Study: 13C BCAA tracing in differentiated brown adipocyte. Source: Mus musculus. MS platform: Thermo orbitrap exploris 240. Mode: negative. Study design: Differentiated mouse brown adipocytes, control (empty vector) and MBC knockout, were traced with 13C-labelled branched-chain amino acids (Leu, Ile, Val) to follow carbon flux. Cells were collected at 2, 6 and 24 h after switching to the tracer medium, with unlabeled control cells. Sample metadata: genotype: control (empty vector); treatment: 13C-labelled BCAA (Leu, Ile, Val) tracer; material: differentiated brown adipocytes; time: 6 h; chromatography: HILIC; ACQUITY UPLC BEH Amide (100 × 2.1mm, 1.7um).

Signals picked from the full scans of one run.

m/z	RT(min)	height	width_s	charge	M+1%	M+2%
462.0799	7.22	4.4e5	3	1	20	17
484.0618	7.22	2.8e5	4	1	29	-
570.0759	7.22	1.3e5	4	-	-	-
215.0173	7.22	1.2e5	3	-	-	-
155.0017	7.23	9.8e5	3	-	-	-
386.9689	7.23	6.8e5	3	-	-	-
235.9917	7.23	4.9e5	8	1	6	20
71.0138	7.23	4.8e5	6	1	7	-
331.9479	7.23	3.0e5	4	-	-	-
72.9931	7.23	2.9e5	8	-	-	-
483.0779	7.23	2.6e5	6	-	-	-
278.0319	7.23	2.5e5	3	-	-	-
310.0158	7.23	2.5e5	6	1	22	-
461.0959	7.23	2.3e5	4	1	23	-
267.0359	7.23	1.9e5	4	-	-	-
444.0372	7.23	1.9e5	3	-	-	-
465.0350	7.23	1.7e5	3	-	-	-
74.0247	7.23	1.5e5	122	-	-	-
321.0635	7.23	1.4e5	4	-	-	-
312.0021	7.23	1.3e5	4	1	19	-
304.0078	7.23	1.2e5	4	-	-	-
331.9977	7.23	9.2e4	7	-	-	-
238.9949	7.23	8.9e4	8	-	-	-
466.0187	7.23	8.4e4	3	-	-	-
256.2364	7.23	7.1e4	39	-	-	-
442.0690	7.25	4.2e5	4	1	23	16
313.9691	7.25	3.8e5	5	1	6	36
443.0529	7.25	3.8e5	4	1	25	-
464.0509	7.25	1.8e5	4	1	18	-
303.0237	7.25	1.5e5	4	-	-	-
135.0403	7.25	1.4e5	8	-	-	-
619.0704	7.25	1.2e5	4	-	-	-
392.9421	7.25	1.0e5	4	-	-	-
638.0977	7.25	9.3e4	4	-	-	-
231.9555	7.25	9.2e4	6	-	-	-
290.0599	7.25	8.5e4	3	-	-	-
309.0318	7.26	4.3e5	8	1	18	-
232.9395	7.26	1.8e5	9	-	-	-
325.0058	7.26	8.2e4	5	-	-	-
316.0609	7.26	7.3e4	3	-	-	-
